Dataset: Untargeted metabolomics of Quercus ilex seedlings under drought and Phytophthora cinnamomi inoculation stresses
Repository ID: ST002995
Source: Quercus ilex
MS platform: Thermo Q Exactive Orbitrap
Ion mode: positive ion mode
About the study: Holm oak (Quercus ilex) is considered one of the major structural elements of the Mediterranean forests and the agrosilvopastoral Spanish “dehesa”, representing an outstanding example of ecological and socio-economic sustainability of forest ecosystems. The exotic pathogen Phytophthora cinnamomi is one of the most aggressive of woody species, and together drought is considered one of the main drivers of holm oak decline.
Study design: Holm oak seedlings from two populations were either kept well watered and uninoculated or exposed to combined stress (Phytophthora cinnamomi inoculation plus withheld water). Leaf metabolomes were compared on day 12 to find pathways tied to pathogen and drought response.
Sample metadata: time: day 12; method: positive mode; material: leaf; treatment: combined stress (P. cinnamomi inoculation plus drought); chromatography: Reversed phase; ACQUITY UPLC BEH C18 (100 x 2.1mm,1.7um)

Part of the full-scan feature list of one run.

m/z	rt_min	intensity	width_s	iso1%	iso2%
267.1199	6.51	6.6e6	3	-	-
287.1250	6.51	4.8e6	3	-	-
247.1322	6.51	3.7e6	4	19	-
227.1274	6.51	3.5e6	4	-	-
137.1323	6.51	2.4e6	5	-	-
136.1200	6.51	1.7e6	5	-	-
154.1304	6.51	1.5e6	4	-	-
265.1424	6.51	9.0e5	5	-	-
195.1351	6.53	3.1e6	4	-	-
173.1322	6.53	1.3e6	7	-	-
175.1478	6.53	9.3e5	4	-	-
613.2458	6.54	2.6e6	3	33	-
155.1427	6.54	2.2e6	4	-	-
203.1792	6.54	1.4e6	5	-	-
555.2766	6.54	1.2e6	3	-	-
482.2588	6.54	9.3e5	5	-	-
401.2867	6.55	6.7e6	6	22	-
129.0543	6.55	1.8e6	5	-	-
200.9832	6.55	1.2e6	15	-	-
459.2195	6.55	9.0e5	3	-	-
490.2274	6.57	7.5e6	3	26	-
229.1195	6.57	5.7e6	3	-	-
489.2301	6.57	5.0e6	3	-	-
455.1889	6.57	4.2e6	3	24	-
531.2194	6.57	3.5e6	3	-	-
547.2140	6.57	2.6e6	5	-	-
335.1330	6.57	2.0e6	4	-	-
145.0856	6.57	1.9e6	3	-	-
256.0775	6.57	1.6e6	2	-	-
349.1485	6.57	1.5e6	3	-	-
526.2637	6.57	1.5e6	3	-	-
441.2088	6.57	1.2e6	8	-	-
541.2247	6.57	1.1e6	6	-	-
529.2247	6.57	8.5e5	2	-	-
355.1720	6.58	3.2e6	4	-	-
379.1747	6.58	1.5e6	4	-	-
277.7170	6.58	1.5e6	3	-	-
333.1904	6.58	1.5e6	4	-	-
341.1562	6.58	1.1e6	4	-	-
327.1429	6.58	1.0e6	5	-	-
467.2487	6.58	9.6e5	5	-	-
411.1623	6.58	8.0e5	4	-	-
201.1482	6.59	7.7e6	4	17	-
151.1114	6.59	5.5e6	4	12	-
165.1271	6.59	3.6e6	5	7	-
401.1585	6.59	3.2e6	5	22	-
379.3048	6.59	3.0e6	5	-	-
271.0847	6.59	2.6e6	5	-	-
183.1376	6.59	2.3e6	3	-	-
575.4311	6.59	2.0e6	3	69	-
361.2941	6.59	2.0e6	4	-	-
441.1507	6.59	1.9e6	3	-	-
187.1325	6.59	1.9e6	4	-	-
419.1700	6.59	1.8e6	5	32	-
125.0958	6.59	1.7e6	4	-	-
345.1534	6.59	1.5e6	5	-	-
307.2624	6.59	1.0e6	3	-	-
343.2838	6.59	1.0e6	4	-	-
556.2764	6.59	8.6e5	6	-	-
141.1271	6.59	8.0e5	3	-	-
325.2735	6.59	7.9e5	4	-	-
423.2559	6.61	6.9e6	4	56	-
424.7607	6.61	6.2e6	4	41	-
809.6208	6.61	5.9e6	4	50	11
439.2691	6.61	3.9e6	4	62	-
90.5059	6.61	3.4e6	5	-	-
88.0635	6.61	3.3e6	3	-	-
99.1990	6.61	3.1e6	4	-	-
419.3293	6.61	3.0e6	4	53	-
90.5076	6.61	3.0e6	5	-	-
88.0651	6.61	2.9e6	3	-	-
830.5500	6.61	1.5e6	4	56	-
90.6173	6.61	1.4e6	5	-	-
88.1749	6.61	1.4e6	3	-	-
90.6191	6.61	1.4e6	5	-	-
430.3213	6.61	1.4e6	5	56	-
88.1766	6.61	1.3e6	2	-	-
99.3243	6.61	1.1e6	4	-	-
428.7558	6.61	1.1e6	4	-	-
429.2572	6.61	9.7e5	3	-	-
429.7554	6.61	9.5e5	3	-	-
449.7664	6.61	9.5e5	4	-	-
425.7584	6.62	2.3e6	4	61	-
837.6524	6.62	2.3e6	5	44	12
427.7576	6.62	1.7e6	4	71	-
446.2581	6.62	1.1e6	2	-	-
450.2711	6.62	9.3e5	3	-	-
417.7692	6.62	8.9e5	4	-	-
472.2447	6.62	8.5e5	4	-	-
509.8851	6.63	1.9e6	4	52	-
523.2742	6.63	1.2e6	3	-	-
147.0438	6.63	9.7e5	7	-	-
340.2589	6.63	8.1e5	5	-	-
417.1534	6.65	2.3e6	4	30	-
545.2561	6.65	1.6e6	5	30	-
469.3377	6.65	1.5e6	3	-	-
179.1427	6.66	6.0e6	6	11	-
359.1482	6.66	5.0e6	4	23	-
153.0907	6.66	4.9e6	4	-	-
125.9860	6.66	3.8e6	23	-	-
501.2297	6.66	3.3e6	4	24	-
389.1589	6.66	3.2e6	4	-	-
225.1480	6.66	2.9e6	5	-	-
395.7930	6.66	2.9e6	4	40	-
361.1640	6.66	2.9e6	3	24	-
125.0595	6.66	2.2e6	4	-	-
637.2244	6.66	2.2e6	3	39	-
491.3195	6.66	2.2e6	3	-	-
208.1410	6.66	1.6e6	4	-	-
415.1953	6.66	1.6e6	13	19	-
844.5868	6.66	1.5e6	3	54	-
496.2746	6.66	1.3e6	2	-	-
452.1907	6.66	1.1e6	3	-	-
252.0932	6.66	9.4e5	3	-	-
411.1405	6.66	8.8e5	3	-	-
377.2892	6.66	8.2e5	6	-	-
249.1457	6.67	8.3e6	6	14	-
609.2297	6.67	4.4e6	3	-	-
193.0856	6.67	2.9e6	20	12	-
167.0699	6.67	2.9e6	6	-	-
561.2297	6.67	2.7e6	4	26	-
137.1322	6.67	2.7e6	5	-	-
455.1879	6.67	2.0e6	11	22	-
195.1351	6.67	1.8e6	4	-	-
171.1376	6.67	1.7e6	4	-	-
129.0542	6.67	1.7e6	6	-	-
482.2586	6.67	1.4e6	4	-	-
272.2215	6.67	1.2e6	3	-	-
244.1903	6.67	1.1e6	6	-	-
239.1273	6.67	8.5e5	4	-	-
309.1002	6.67	8.0e5	3	-	-
399.2709	6.69	5.6e6	4	21	-
611.2455	6.69	3.7e6	3	-	-
211.1688	6.69	3.5e6	3	-	-
445.1824	6.69	2.5e6	3	-	-
251.1612	6.69	2.4e6	6	-	-
238.1408	6.69	1.6e6	3	-	-
198.1485	6.69	1.4e6	3	-	-
525.1934	6.69	8.5e5	5	-	-
607.2138	6.70	6.1e6	4	37	-
835.3134	6.70	3.7e6	4	39	-
379.3047	6.70	2.9e6	14	-	-
250.0776	6.70	2.8e6	4	27	-
371.1482	6.70	2.5e6	6	17	-
387.1430	6.70	2.1e6	4	-	-
243.1585	6.70	9.1e5	3	-	-
533.2347	6.70	8.6e5	6	-	-
105.0696	6.71	7.2e6	4	-	-
340.0962	6.71	4.6e6	4	15	-
397.1828	6.71	4.0e6	5	21	-
308.0699	6.71	3.8e6	4	-	-
311.0780	6.71	3.0e6	3	-	-
326.1169	6.71	2.1e6	3	-	-
236.1671	6.71	2.0e6	28	-	-
309.1542	6.71	1.9e6	3	-	-
354.1505	6.71	1.8e6	3	-	-
131.0851	6.71	1.6e6	3	-	-
265.1404	6.71	1.6e6	4	-	-
409.1846	6.71	1.6e6	3	-	-
572.2690	6.71	1.6e6	3	-	-
555.2424	6.71	1.5e6	4	-	-
514.1126	6.71	1.5e6	4	-	-
523.1778	6.71	1.4e6	6	-	-
329.1116	6.71	1.0e6	3	-	-
450.2326	6.71	9.4e5	6	-	-
241.1426	6.71	8.5e5	4	-	-
117.0696	6.72	5.4e6	3	-	-
577.2244	6.72	5.3e6	4	34	-
123.0801	6.72	4.8e6	4	-	-
325.1317	6.72	4.7e6	4	13	-
247.1089	6.72	4.2e6	4	11	-
119.0853	6.72	4.1e6	4	-	-
107.0489	6.72	3.5e6	4	-	-
277.1279	6.72	3.4e6	4	-	-
109.0645	6.72	3.1e6	4	-	-
115.0540	6.72	2.9e6	4	-	-
122.1042	6.72	2.8e6	4	-	-
299.1224	6.72	2.6e6	3	-	-
121.0645	6.72	2.5e6	4	-	-
91.0538	6.72	2.2e6	4	-	-
355.1537	6.72	2.2e6	3	-	-
317.0721	6.72	1.8e6	3	-	-
223.1691	6.72	1.4e6	4	-	-
313.0737	6.72	1.2e6	3	-	-
367.1094	6.72	1.1e6	3	-	-
319.0688	6.72	1.0e6	3	-	-
103.0538	6.72	9.8e5	4	-	-
343.1045	6.72	9.6e5	3	-	-
311.1161	6.72	9.2e5	5	-	-
240.1957	6.72	8.0e5	5	-	-
200.1641	6.74	3.7e6	5	-	-
237.1479	6.74	2.9e6	4	-	-
473.2348	6.74	2.7e6	5	-	-
254.1722	6.74	2.6e6	5	-	-
222.1458	6.74	1.4e6	5	-	-
355.1719	6.75	5.5e6	3	-	-
165.1270	6.75	4.0e6	4	-	-
519.1836	6.75	2.2e6	5	26	-
117.0907	6.75	2.0e6	36	-	-
547.3442	6.75	1.9e6	3	-	-
553.1881	6.75	1.8e6	2	-	-
505.2036	6.75	1.4e6	5	-	-
189.1270	6.75	1.2e6	6	-	-
391.1725	6.75	9.4e5	4	-	-
519.1464	6.75	9.2e5	3	-	-
423.2345	6.75	8.5e5	3	-	-
357.2605	6.75	8.3e5	5	-	-
575.2088	6.76	3.1e6	4	28	-
273.0752	6.76	1.6e6	3	-	-
129.0542	6.76	1.5e6	5	-	-
491.1173	6.76	1.1e6	3	-	-
513.0993	6.76	1.0e6	3	-	-
570.2537	6.76	8.9e5	4	-	-
573.2507	6.76	8.6e5	7	-	-
151.1114	6.78	6.9e6	4	9	-
487.2142	6.78	4.5e6	5	-	-
547.2146	6.78	3.7e6	4	-	-
835.3131	6.78	3.6e6	4	54	-
341.1377	6.78	3.5e6	5	-	-
464.3088	6.78	1.9e6	3	-	-
137.0594	6.78	1.9e6	11	-	-
442.3266	6.78	1.4e6	3	-	-
175.0750	6.78	1.1e6	4	-	-
171.1375	6.78	1.1e6	9	-	-
465.2321	6.78	9.4e5	4	-	-
566.4264	6.78	9.1e5	3	61	-
677.2404	6.78	8.1e5	3	-	-
459.2191	6.79	8.3e6	3	20	-
153.1270	6.79	4.6e6	6	14	-
193.1195	6.79	4.4e6	3	-	-
233.1506	6.79	2.8e6	3	-	-
529.2246	6.79	1.7e6	3	-	-
555.2766	6.79	1.2e6	8	-	-
529.2608	6.79	1.1e6	4	-	-
437.2375	6.79	1.1e6	4	-	-
211.1688	6.81	3.4e6	3	-	-
250.0774	6.81	2.9e6	3	-	-
158.1536	6.81	2.9e6	4	-	-
193.1584	6.81	1.8e6	4	-	-
637.2241	6.81	1.4e6	6	-	-
461.1993	6.81	8.5e5	4	-	-
545.1536	6.81	8.4e5	3	-	-
334.2588	6.82	2.1e6	3	-	-
545.2556	6.82	1.6e6	5	-	-
463.2164	6.83	7.5e6	3	26	-
480.2433	6.83	2.7e6	3	25	-
251.0853	6.83	2.3e6	5	35	-
480.3004	6.83	1.9e6	3	-	-
595.1437	6.83	1.3e6	3	-	-
361.2941	6.83	1.1e6	7	-	-
113.3344	6.83	1.1e6	3	-	-
377.1588	6.84	7.2e6	4	22	-
131.0489	6.84	6.5e6	7	-	-
325.1275	6.84	5.8e6	4	17	-
481.3022	6.84	2.1e6	3	70	-
505.2054	6.84	2.0e6	4	27	-
523.2164	6.84	1.9e6	4	-	-
479.7986	6.84	1.8e6	3	-	-
475.8712	6.84	1.6e6	5	-	-
103.0704	6.84	1.4e6	3	-	-
103.0726	6.84	1.2e6	3	-	-
922.7045	6.84	1.0e6	3	-	-
506.3101	6.84	1.0e6	3	-	-
950.7357	6.84	9.4e5	4	61	-
307.1172	6.84	9.1e5	4	-	-
207.0987	6.86	3.5e6	5	-	-
179.0699	6.86	2.2e6	6	-	-
417.1535	6.86	1.7e6	6	26	-
486.8626	6.86	1.4e6	5	126	-
401.1587	6.86	1.2e6	6	-	-
525.3621	6.86	1.2e6	4	-	-
487.3644	6.86	1.1e6	4	32	-
185.1170	6.86	1.0e6	6	-	-
265.1066	6.86	1.0e6	6	-	-
607.1687	6.86	9.1e5	3	-	-
219.0470	6.86	8.0e5	5	-	-
307.2626	6.86	7.9e5	7	-	-
497.1984	6.87	8.3e6	4	23	-
177.1634	6.87	7.1e6	4	14	-
195.1740	6.87	5.4e6	4	13	-
492.2428	6.87	2.3e6	4	27	-
475.2166	6.87	1.9e6	3	28	-
537.1934	6.87	1.8e6	3	-	-
129.0542	6.87	1.8e6	6	-	-
387.1431	6.87	1.5e6	4	-	-
371.1482	6.87	1.4e6	4	-	-
547.3440	6.87	1.3e6	4	-	-
225.1481	6.89	6.1e6	3	13	-
607.2137	6.89	1.9e6	3	32	-
607.2711	6.89	1.4e6	4	-	-
571.2734	6.89	8.2e5	3	-	-
510.2325	6.90	7.0e6	4	26	-
244.1903	6.90	5.3e6	3	13	-
272.2215	6.90	4.3e6	3	-	-
593.2558	6.90	3.5e6	4	32	-
291.1198	6.90	3.2e6	4	-	-
283.1535	6.90	2.7e6	4	-	-
493.2060	6.90	2.3e6	4	-	-
317.1378	6.90	2.0e6	4	-	-
492.2221	6.90	2.0e6	3	-	-
505.1672	6.90	1.5e6	4	-	-
457.1842	6.90	1.5e6	2	-	-
295.1875	6.90	1.5e6	3	-	-
588.3005	6.90	1.5e6	4	-	-
251.1273	6.90	1.4e6	5	-	-
533.1281	6.90	1.2e6	3	-	-
347.1484	6.90	1.1e6	4	-	-
555.1101	6.90	1.0e6	3	-	-
577.1584	6.90	8.9e5	3	-	-
641.2556	6.91	6.0e6	3	35	-
233.1168	6.91	3.3e6	4	-	-
163.1114	6.91	2.7e6	4	-	-
604.4031	6.91	1.3e6	3	-	-
205.1221	6.91	1.0e6	5	-	-
421.1847	6.91	8.0e5	6	-	-
543.2401	6.93	2.2e6	6	23	-
521.1620	6.93	1.7e6	3	-	-
625.1542	6.93	1.1e6	6	-	-
647.1355	6.93	8.6e5	3	-	-
119.9866	6.93	8.4e5	34	-	-
433.2059	6.94	5.2e6	4	21	-
450.2325	6.94	4.3e6	3	22	-
236.0800	6.94	3.5e6	3	21	-
226.1796	6.94	2.1e6	3	-	-
489.2087	6.94	8.4e5	6	-	-
837.3287	6.94	8.3e5	6	-	-
595.1435	6.95	1.4e6	3	-	-
581.2559	6.95	1.2e6	3	-	-
454.1811	6.95	1.1e6	3	-	-
459.2194	6.95	9.9e5	7	-	-
617.1255	6.95	9.7e5	3	-	-
221.1532	6.97	4.4e6	4	-	-
591.2764	6.97	2.1e6	4	-	-
167.1427	6.97	1.7e6	8	-	-
717.2716	6.97	1.4e6	5	35	-
597.2508	6.97	1.0e6	5	36	-
569.2946	6.97	8.9e5	4	-	-
323.1824	6.97	8.3e5	4	-	-
255.0899	6.97	8.3e5	3	-	-
545.3286	6.98	4.8e6	4	30	-
129.0543	6.98	1.7e6	10	-	-
505.3362	6.98	1.6e6	3	-	-
281.1505	6.98	1.4e6	4	-	-
325.2732	6.98	1.4e6	4	-	-
523.3467	6.98	1.2e6	4	-	-
343.2837	6.98	8.2e5	4	-	-
211.1689	7.00	6.1e6	4	13	-
439.2295	7.00	4.0e6	3	26	-
175.1478	7.00	3.5e6	4	-	-
833.2978	7.00	2.5e6	3	48	-
516.2431	7.00	2.2e6	3	-	-
246.2060	7.00	2.0e6	4	-	-
546.2537	7.00	1.8e6	3	-	-
417.1537	7.00	1.7e6	10	20	-
145.0857	7.00	1.5e6	4	-	-
493.2400	7.00	1.5e6	3	-	-
335.1330	7.00	1.5e6	4	-	-
274.2371	7.00	1.4e6	5	-	-
349.1487	7.00	1.2e6	3	-	-
515.2098	7.00	1.1e6	3	-	-
225.1091	7.00	8.5e5	3	-	-
447.2217	7.01	7.2e6	5	21	-
243.0880	7.01	2.8e6	4	23	-
390.8008	7.01	1.4e6	3	-	-
577.3927	7.01	9.8e5	3	-	-
1040.7443	7.02	4.5e6	3	59	-
528.8582	7.02	2.6e6	3	58	-
464.2483	7.02	2.6e6	6	25	-
189.1270	7.02	1.4e6	5	-	-
221.0739	7.02	1.1e6	3	-	-
543.4046	7.02	1.1e6	4	-	-
527.2474	7.02	8.3e5	6	-	-
513.1934	7.04	3.4e6	3	24	-
351.1409	7.04	2.4e6	4	-	-
497.1986	7.04	2.2e6	7	25	-
212.1641	7.04	1.6e6	6	-	-
508.2383	7.04	1.5e6	3	-	-
227.1248	7.04	1.4e6	3	-	-
532.4114	7.04	1.2e6	3	57	-
193.1196	7.05	4.4e6	5	10	-
191.1037	7.05	2.3e6	3	-	-
266.1722	7.05	1.8e6	5	-	-
211.0963	7.05	1.4e6	4	-	-
231.1352	7.06	6.9e6	6	14	-
499.2142	7.06	5.5e6	4	23	-
523.2141	7.06	4.2e6	3	24	-
641.2558	7.06	3.2e6	3	35	-
553.2247	7.06	3.2e6	3	29	-
291.1198	7.06	2.4e6	5	-	-
473.2354	7.06	1.5e6	3	-	-
477.2322	7.06	1.3e6	4	-	-
581.2559	7.06	1.1e6	3	-	-
258.0932	7.06	9.3e5	3	-	-
523.1784	7.06	8.3e5	3	-	-
471.2195	7.08	7.9e6	4	21	-
237.1457	7.08	6.8e6	3	14	-
567.2403	7.08	4.5e6	7	31	5
215.1638	7.08	4.2e6	3	-	-
466.2640	7.08	2.9e6	4	23	-
249.1456	7.08	2.6e6	4	-	-
